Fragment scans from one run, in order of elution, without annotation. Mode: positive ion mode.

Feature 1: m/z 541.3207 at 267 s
|| Ion m/z || int ||
|| 215.1279 || 229 ||
|| 299.0583 || 88 ||
|| 425.1609 || 1000 ||
|| 426.1637 || 141 ||
|| 431.1736 || 80 ||
|| 483.1193 || 243 ||
|| 484.1249 || 74 ||
|| 485.1098 || 72 ||

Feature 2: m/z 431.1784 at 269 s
|| Ion m/z || int ||
|| 124.9376 || 152 ||
|| 185.1148 || 49 ||
|| 287.0632 || 132 ||
|| 288.0659 || 13 ||
|| 431.1779 || 1000 ||

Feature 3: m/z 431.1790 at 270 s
|| Ion m/z || int ||
|| 124.9375 || 145 ||
|| 142.9475 || 10 ||
|| 185.1150 || 38 ||
|| 287.0622 || 108 ||
|| 288.0656 || 11 ||
|| 375.1138 || 9 ||
|| 431.1790 || 1000 ||

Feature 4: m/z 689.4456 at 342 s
|| Ion m/z || int ||
|| 323.2762 || 41 ||
|| 686.4165 || 45 ||
|| 687.4225 || 51 ||
|| 689.4445 || 1000 ||

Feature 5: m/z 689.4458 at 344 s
|| Ion m/z || int ||
|| 687.4321 || 35 ||
|| 689.4465 || 1000 ||

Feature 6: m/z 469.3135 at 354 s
|| Ion m/z || int ||
|| 171.0623 || 72 ||
|| 173.0771 || 34 ||
|| 259.1149 || 591 ||
|| 260.1185 || 74 ||
|| 261.1297 || 68 ||
|| 319.2215 || 19 ||
|| 365.2667 || 20 ||
|| 469.3128 || 1000 ||

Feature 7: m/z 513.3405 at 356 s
|| Ion m/z || int ||
|| 129.0506 || 18 ||
|| 171.0615 || 49 ||
|| 173.0762 || 35 ||
|| 215.0885 || 137 ||
|| 217.1065 || 30 ||
|| 287.0588 || 14 ||
|| 303.1407 || 181 ||
|| 304.1397 || 21 ||
|| 305.1494 || 11 ||
|| 306.1629 || 10 ||
|| 365.2674 || 27 ||
|| 366.2644 || 10 ||
|| 409.2890 || 15 ||
|| 511.3197 || 46 ||
|| 513.3402 || 1000 ||

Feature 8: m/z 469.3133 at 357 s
|| Ion m/z || int ||
|| 171.0622 || 38 ||
|| 215.0895 || 144 ||
|| 217.1068 || 47 ||
|| 259.1153 || 622 ||
|| 260.1189 || 78 ||
|| 261.1317 || 69 ||
|| 469.3143 || 1000 ||

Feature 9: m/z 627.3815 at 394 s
|| Ion m/z || int ||
|| 332.9555 || 49 ||
|| 540.0023 || 51 ||
|| 542.0197 || 81 ||
|| 624.0319 || 1000 ||
|| 625.0314 || 143 ||
|| 627.3846 || 308 ||

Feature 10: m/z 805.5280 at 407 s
|| Ion m/z || int ||
|| 200.9461 || 10 ||
|| 803.5137 || 9 ||
|| 805.5290 || 1000 ||

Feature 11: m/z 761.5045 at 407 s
|| Ion m/z || int ||
|| 140.0700 || 16 ||
|| 158.9656 || 10 ||
|| 216.9254 || 9 ||
|| 226.9537 || 13 ||
|| 288.9205 || 11 ||
|| 307.2634 || 9 ||
|| 420.8909 || 11 ||
|| 759.4811 || 9 ||
|| 761.5019 || 1000 ||

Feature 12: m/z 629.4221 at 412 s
|| Ion m/z || int ||
|| 128.9541 || 33 ||
|| 227.2034 || 41 ||
|| 629.4238 || 1000 ||

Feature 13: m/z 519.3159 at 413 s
|| Ion m/z || int ||
|| 158.9646 || 25 ||
|| 227.2000 || 91 ||
|| 228.2020 || 23 ||
|| 519.3137 || 1000 ||

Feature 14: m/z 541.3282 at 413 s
|| Ion m/z || int ||
|| 200.9558 || 68 ||
|| 227.1988 || 118 ||
|| 475.2915 || 51 ||
|| 475.7944 || 50 ||
|| 541.3267 || 1000 ||

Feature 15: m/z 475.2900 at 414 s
|| Ion m/z || int ||
|| 128.9566 || 10 ||
|| 133.0858 || 13 ||
|| 200.9553 || 12 ||
|| 227.2008 || 142 ||
|| 228.2049 || 13 ||
|| 301.1403 || 10 ||
|| 473.3474 || 18 ||
|| 475.2871 || 1000 ||

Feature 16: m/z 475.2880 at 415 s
|| Ion m/z || int ||
|| 227.2038 || 110 ||
|| 228.2005 || 20 ||
|| 473.3420 || 55 ||
|| 475.2888 || 1000 ||

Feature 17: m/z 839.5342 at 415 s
|| Ion m/z || int ||
|| 707.4528 || 7 ||
|| 839.5340 || 1000 ||

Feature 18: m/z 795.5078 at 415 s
|| Ion m/z || int ||
|| 795.5085 || 1000 ||

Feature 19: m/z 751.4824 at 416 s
|| Ion m/z || int ||
|| 619.3995 || 5 ||
|| 751.4822 || 1000 ||

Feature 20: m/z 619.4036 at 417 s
|| Ion m/z || int ||
|| 540.0068 || 11 ||
|| 619.4034 || 1000 ||

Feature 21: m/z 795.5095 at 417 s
|| Ion m/z || int ||
|| 158.9641 || 11 ||
|| 200.9514 || 9 ||
|| 216.9252 || 7 ||
|| 497.2344 || 10 ||
|| 619.4047 || 7 ||
|| 663.3698 || 6 ||
|| 663.4316 || 49 ||
|| 664.4291 || 20 ||
|| 795.5090 || 1000 ||

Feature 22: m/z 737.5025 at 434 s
|| Ion m/z || int ||
|| 80.9492 || 14 ||
|| 158.9649 || 25 ||
|| 216.9278 || 14 ||
|| 226.9549 || 15 ||
|| 262.9255 || 19 ||
|| 345.2352 || 13 ||
|| 737.5026 || 1000 ||

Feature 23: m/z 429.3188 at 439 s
|| Ion m/z || int ||
|| 90.9782 || 19 ||
|| 158.9617 || 18 ||
|| 311.2953 || 165 ||
|| 312.2977 || 44 ||
|| 429.3188 || 1000 ||

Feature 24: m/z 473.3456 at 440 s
|| Ion m/z || int ||
|| 200.9517 || 107 ||
|| 297.2415 || 56 ||
|| 471.2295 || 96 ||
|| 473.3437 || 1000 ||

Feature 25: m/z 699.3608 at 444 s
|| Ion m/z || int ||
|| 158.9607 || 28 ||
|| 226.9522 || 54 ||
|| 236.9251 || 29 ||
|| 699.3613 || 1000 ||

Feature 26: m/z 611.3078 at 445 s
|| Ion m/z || int ||
|| 64.9787 || 18 ||
|| 80.9506 || 21 ||
|| 128.9534 || 21 ||
|| 158.9637 || 24 ||
|| 200.9519 || 76 ||
|| 609.3340 || 16 ||
|| 611.3062 || 1000 ||

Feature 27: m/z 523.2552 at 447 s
|| Ion m/z || int ||
|| 128.9528 || 22 ||
|| 523.2533 || 1000 ||

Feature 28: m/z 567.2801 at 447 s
|| Ion m/z || int ||
|| 158.9645 || 135 ||
|| 226.9509 || 204 ||
|| 563.8618 || 53 ||
|| 564.3622 || 80 ||
|| 567.2809 || 1000 ||

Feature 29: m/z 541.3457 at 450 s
|| Ion m/z || int ||
|| 200.9547 || 89 ||
|| 541.3436 || 1000 ||

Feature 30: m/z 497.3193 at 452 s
|| Ion m/z || int ||
|| 90.9743 || 29 ||
|| 128.9540 || 28 ||
|| 158.9646 || 26 ||
|| 226.9522 || 25 ||
|| 497.3197 || 1000 ||

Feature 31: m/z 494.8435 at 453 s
|| Ion m/z || int ||
|| 226.9512 || 1000 ||

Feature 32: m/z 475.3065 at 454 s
|| Ion m/z || int ||
|| 64.9804 || 16 ||
|| 90.9767 || 19 ||
|| 103.0765 || 39 ||
|| 128.9546 || 17 ||
|| 147.1020 || 23 ||
|| 333.1876 || 18 ||
|| 472.7926 || 19 ||
|| 473.3417 || 20 ||
|| 475.3052 || 1000 ||

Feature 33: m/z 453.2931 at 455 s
|| Ion m/z || int ||
|| 217.9277 || 33 ||
|| 453.2926 || 1000 ||

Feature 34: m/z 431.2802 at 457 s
|| Ion m/z || int ||
|| 90.9776 || 95 ||
|| 226.9529 || 120 ||
|| 311.3021 || 55 ||
|| 373.2268 || 79 ||
|| 429.2528 || 62 ||
|| 431.2786 || 1000 ||

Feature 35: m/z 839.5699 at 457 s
|| Ion m/z || int ||
|| 140.0661 || 9 ||
|| 158.9659 || 8 ||
|| 226.9489 || 29 ||
|| 360.8576 || 6 ||
|| 430.9183 || 10 ||
|| 839.5706 || 1000 ||

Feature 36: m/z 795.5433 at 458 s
|| Ion m/z || int ||
|| 795.5439 || 1000 ||

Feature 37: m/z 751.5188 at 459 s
|| Ion m/z || int ||
|| 751.5182 || 1000 ||

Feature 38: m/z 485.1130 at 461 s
|| Ion m/z || int ||
|| 128.9534 || 23 ||
|| 485.1125 || 1000 ||

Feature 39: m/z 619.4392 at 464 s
|| Ion m/z || int ||
|| 289.9432 || 8 ||
|| 290.9257 || 7 ||
|| 329.9561 || 7 ||
|| 331.9534 || 16 ||
|| 351.9583 || 12 ||
|| 353.9571 || 8 ||
|| 393.9704 || 33 ||
|| 395.9677 || 6 ||
|| 413.9768 || 22 ||
|| 415.9728 || 19 ||
|| 455.9890 || 26 ||
|| 457.9842 || 10 ||
|| 475.9924 || 29 ||
|| 477.9905 || 51 ||
|| 540.0063 || 136 ||
|| 541.0080 || 12 ||
|| 558.0168 || 46 ||
|| 619.4396 || 1000 ||

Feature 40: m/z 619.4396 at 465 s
|| Ion m/z || int ||
|| 269.9376 || 10 ||
|| 289.9433 || 12 ||
|| 290.9248 || 7 ||
|| 331.9530 || 16 ||
|| 351.9589 || 10 ||
|| 353.9608 || 7 ||
|| 393.9698 || 31 ||
|| 413.9775 || 19 ||
|| 415.9723 || 17 ||
|| 455.9886 || 30 ||
|| 457.9865 || 10 ||
|| 475.9939 || 27 ||
|| 477.9909 || 52 ||
|| 540.0065 || 129 ||
|| 541.0089 || 11 ||
|| 558.0175 || 44 ||
|| 559.0221 || 6 ||
|| 619.4394 || 1000 ||

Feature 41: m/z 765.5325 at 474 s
|| Ion m/z || int ||
|| 90.9765 || 68 ||
|| 226.9526 || 123 ||
|| 312.8622 || 40 ||
|| 765.5369 || 1000 ||

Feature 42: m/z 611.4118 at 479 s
|| Ion m/z || int ||
|| 200.9514 || 108 ||
|| 216.9247 || 19 ||
|| 226.9614 || 15 ||
|| 336.9297 || 16 ||
|| 611.4123 || 1000 ||

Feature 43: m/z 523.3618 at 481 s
|| Ion m/z || int ||
|| 135.0015 || 52 ||
|| 190.9257 || 53 ||
|| 200.9507 || 42 ||
|| 521.3102 || 43 ||
|| 523.3608 || 1000 ||

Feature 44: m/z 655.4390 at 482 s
|| Ion m/z || int ||
|| 90.9794 || 26 ||
|| 158.9623 || 35 ||
|| 200.9561 || 30 ||
|| 216.9240 || 37 ||
|| 232.9155 || 34 ||
|| 248.8849 || 27 ||
|| 655.4391 || 1000 ||

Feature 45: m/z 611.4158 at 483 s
|| Ion m/z || int ||
|| 200.9513 || 141 ||
|| 216.9278 || 14 ||
|| 226.9504 || 20 ||
|| 336.9249 || 25 ||
|| 611.4131 || 1000 ||

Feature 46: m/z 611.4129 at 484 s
|| Ion m/z || int ||
|| 158.9630 || 44 ||
|| 200.9524 || 398 ||
|| 216.9248 || 35 ||
|| 226.9519 || 50 ||
|| 611.4143 || 1000 ||

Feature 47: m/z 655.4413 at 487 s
|| Ion m/z || int ||
|| 128.9504 || 45 ||
|| 200.9493 || 35 ||
|| 226.9475 || 43 ||
|| 655.4393 || 1000 ||

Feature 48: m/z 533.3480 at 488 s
|| Ion m/z || int ||
|| 128.9519 || 64 ||
|| 190.9234 || 55 ||
|| 198.8645 || 58 ||
|| 200.9511 || 182 ||
|| 531.3624 || 54 ||
|| 533.3493 || 1000 ||

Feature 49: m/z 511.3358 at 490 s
|| Ion m/z || int ||
|| 82.9476 || 56 ||
|| 283.2654 || 59 ||
|| 284.2707 || 47 ||
|| 509.3603 || 66 ||
|| 511.3354 || 1000 ||

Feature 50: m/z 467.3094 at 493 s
|| Ion m/z || int ||
|| 80.9515 || 29 ||
|| 128.9550 || 43 ||
|| 467.3083 || 1000 ||

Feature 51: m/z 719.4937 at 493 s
|| Ion m/z || int ||
|| 174.9556 || 21 ||
|| 200.9503 || 43 ||
|| 226.9464 || 18 ||
|| 310.9262 || 15 ||
|| 378.9106 || 14 ||
|| 379.9155 || 15 ||
|| 719.4938 || 1000 ||

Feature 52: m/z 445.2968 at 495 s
|| Ion m/z || int ||
|| 128.9517 || 68 ||
|| 445.2960 || 1000 ||

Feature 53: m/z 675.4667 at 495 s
|| Ion m/z || int ||
|| 158.9621 || 23 ||
|| 200.9516 || 120 ||
|| 216.9203 || 31 ||
|| 226.9502 || 17 ||
|| 336.9262 || 47 ||
|| 675.4671 || 1000 ||

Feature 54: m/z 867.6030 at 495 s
|| Ion m/z || int ||
|| 147.0994 || 13 ||
|| 158.9637 || 20 ||
|| 200.9538 || 33 ||
|| 216.9252 || 12 ||
|| 218.9219 || 15 ||
|| 226.9528 || 53 ||
|| 336.9311 || 17 ||
|| 394.8847 || 20 ||
|| 867.6024 || 1000 ||

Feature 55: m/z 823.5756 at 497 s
|| Ion m/z || int ||
|| 226.9505 || 16 ||
|| 264.9289 || 5 ||
|| 823.5762 || 1000 ||

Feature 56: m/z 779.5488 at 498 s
|| Ion m/z || int ||
|| 779.5499 || 1000 ||

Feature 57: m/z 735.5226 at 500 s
|| Ion m/z || int ||
|| 401.2972 || 6 ||
|| 735.5234 || 1000 ||

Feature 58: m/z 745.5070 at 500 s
|| Ion m/z || int ||
|| 90.9770 || 7 ||
|| 158.9635 || 9 ||
|| 200.9517 || 31 ||
|| 216.9255 || 13 ||
|| 310.2784 || 5 ||
|| 336.9272 || 18 ||
|| 404.9122 || 11 ||
|| 745.5070 || 1000 ||

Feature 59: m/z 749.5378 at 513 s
|| Ion m/z || int ||
|| 140.0698 || 14 ||
|| 158.9636 || 32 ||
|| 200.9505 || 20 ||
|| 216.9237 || 24 ||
|| 226.9508 || 43 ||
|| 749.5385 || 1000 ||

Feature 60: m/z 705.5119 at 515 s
|| Ion m/z || int ||
|| 158.9637 || 63 ||
|| 200.9514 || 29 ||
|| 226.9513 || 143 ||
|| 310.9249 || 13 ||
|| 336.9382 || 14 ||
|| 368.8894 || 17 ||
|| 705.5130 || 1000 ||

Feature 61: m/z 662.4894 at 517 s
|| Ion m/z || int ||
|| 200.9518 || 254 ||
|| 216.9234 || 54 ||
|| 226.9553 || 49 ||
|| 252.8761 || 43 ||
|| 311.2962 || 48 ||
|| 659.4354 || 47 ||
|| 662.4883 || 1000 ||

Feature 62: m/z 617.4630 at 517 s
|| Ion m/z || int ||
|| 158.9643 || 10 ||
|| 216.9214 || 13 ||
|| 289.9439 || 12 ||
|| 290.9281 || 15 ||
|| 331.9522 || 27 ||
|| 351.9606 || 23 ||
|| 373.9625 || 18 ||
|| 393.9735 || 49 ||
|| 395.9650 || 14 ||
|| 413.9755 || 23 ||
|| 415.9719 || 35 ||
|| 455.9918 || 36 ||
|| 457.9796 || 13 ||
|| 475.9945 || 47 ||
|| 477.9917 || 80 ||
|| 540.0059 || 235 ||
|| 558.0153 || 90 ||
|| 617.4595 || 1000 ||

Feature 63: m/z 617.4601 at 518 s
|| Ion m/z || int ||
|| 269.9366 || 25 ||
|| 287.9484 || 24 ||
|| 289.9429 || 33 ||
|| 290.9279 || 29 ||
|| 311.9436 || 24 ||
|| 331.9524 || 62 ||
|| 351.9601 || 46 ||
|| 373.9647 || 46 ||
|| 393.9734 || 111 ||
|| 413.9808 || 86 ||
|| 415.9716 || 77 ||
|| 455.9874 || 117 ||
|| 475.9971 || 120 ||
|| 477.9894 || 245 ||
|| 540.0049 || 462 ||
|| 541.0187 || 28 ||
|| 558.0186 || 168 ||
|| 617.4604 || 1000 ||

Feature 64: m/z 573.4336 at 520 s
|| Ion m/z || int ||
|| 254.9022 || 59 ||
|| 573.4352 || 1000 ||

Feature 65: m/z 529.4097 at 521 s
|| Ion m/z || int ||
|| 158.9635 || 72 ||
|| 190.9234 || 48 ||
|| 200.9518 || 177 ||
|| 226.9539 || 55 ||
|| 527.3807 || 47 ||
|| 529.4113 || 1000 ||

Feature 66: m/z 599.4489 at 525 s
|| Ion m/z || int ||
|| 64.9804 || 16 ||
|| 158.9681 || 16 ||
|| 200.9520 || 133 ||
|| 311.2929 || 40 ||
|| 326.8957 || 18 ||
|| 596.5968 || 45 ||
|| 597.4376 || 29 ||
|| 599.4504 || 1000 ||

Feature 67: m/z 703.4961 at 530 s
|| Ion m/z || int ||
|| 158.9623 || 38 ||
|| 200.9538 || 38 ||
|| 216.9277 || 16 ||
|| 226.9515 || 214 ||
|| 227.9539 || 17 ||
|| 294.8670 || 25 ||
|| 362.8539 || 21 ||
|| 588.8474 || 15 ||
|| 644.0103 || 15 ||
|| 699.9697 || 32 ||
|| 700.4612 || 23 ||
|| 703.4960 || 1000 ||

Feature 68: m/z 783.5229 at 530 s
|| Ion m/z || int ||
|| 158.9671 || 41 ||
|| 174.9529 || 42 ||
|| 200.9506 || 81 ||
|| 216.9228 || 25 ||
|| 226.9507 || 68 ||
|| 242.9461 || 41 ||
|| 310.9261 || 115 ||
|| 378.9170 || 86 ||
|| 514.8161 || 25 ||
|| 752.4901 || 29 ||
|| 781.4977 || 31 ||
|| 783.5217 || 1000 ||

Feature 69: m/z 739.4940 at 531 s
|| Ion m/z || int ||
|| 128.9562 || 17 ||
|| 158.9634 || 23 ||
|| 200.9523 || 109 ||
|| 216.9221 || 20 ||
|| 226.9474 || 31 ||
|| 336.9282 || 28 ||
|| 708.4620 || 52 ||
|| 708.9673 || 38 ||
|| 737.4976 || 26 ||
|| 739.4979 || 1000 ||

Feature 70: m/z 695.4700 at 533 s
|| Ion m/z || int ||
|| 90.9782 || 16 ||
|| 158.9636 || 29 ||
|| 200.9515 || 25 ||
|| 216.9224 || 56 ||
|| 218.9226 || 15 ||
|| 226.9532 || 84 ||
|| 352.8922 || 18 ||
|| 354.8971 || 13 ||
|| 664.9249 || 12 ||
|| 693.4619 || 33 ||
|| 695.4704 || 1000 ||

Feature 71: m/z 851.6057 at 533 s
|| Ion m/z || int ||
|| 158.9676 || 28 ||
|| 200.9508 || 25 ||
|| 226.9529 || 37 ||
|| 242.9367 || 21 ||
|| 310.9272 || 46 ||
|| 320.8626 || 27 ||
|| 378.9166 || 43 ||
|| 514.8934 || 23 ||
|| 851.6069 || 1000 ||

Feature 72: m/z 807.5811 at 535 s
|| Ion m/z || int ||
|| 158.9629 || 13 ||
|| 200.9529 || 44 ||
|| 226.9520 || 40 ||
|| 352.8970 || 12 ||
|| 807.5807 || 1000 ||

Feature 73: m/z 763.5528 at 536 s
|| Ion m/z || int ||
|| 90.9775 || 5 ||
|| 140.0691 || 8 ||
|| 158.9646 || 13 ||
|| 200.9509 || 7 ||
|| 216.9219 || 25 ||
|| 218.9164 || 7 ||
|| 226.9525 || 54 ||
|| 352.7994 || 6 ||
|| 352.9019 || 10 ||
|| 362.9270 || 7 ||
|| 420.8858 || 10 ||
|| 763.5551 || 1000 ||

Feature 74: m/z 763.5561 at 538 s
|| Ion m/z || int ||
|| 158.9610 || 62 ||
|| 200.9495 || 29 ||
|| 216.9220 || 111 ||
|| 218.9220 || 58 ||
|| 226.9507 || 254 ||
|| 227.9544 || 35 ||
|| 252.8782 || 35 ||
|| 352.8979 || 154 ||
|| 362.9242 || 52 ||
|| 420.8924 || 71 ||
|| 422.8844 || 30 ||
|| 763.5544 || 1000 ||

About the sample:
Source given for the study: Marine Sediment
MS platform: impact
Method: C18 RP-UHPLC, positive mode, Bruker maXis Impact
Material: marine reef sediment
Extract: 50% methanol
Title: SEED Sediment Samples Dec 2018
Tags: Marine Sediment, Reef, Soil
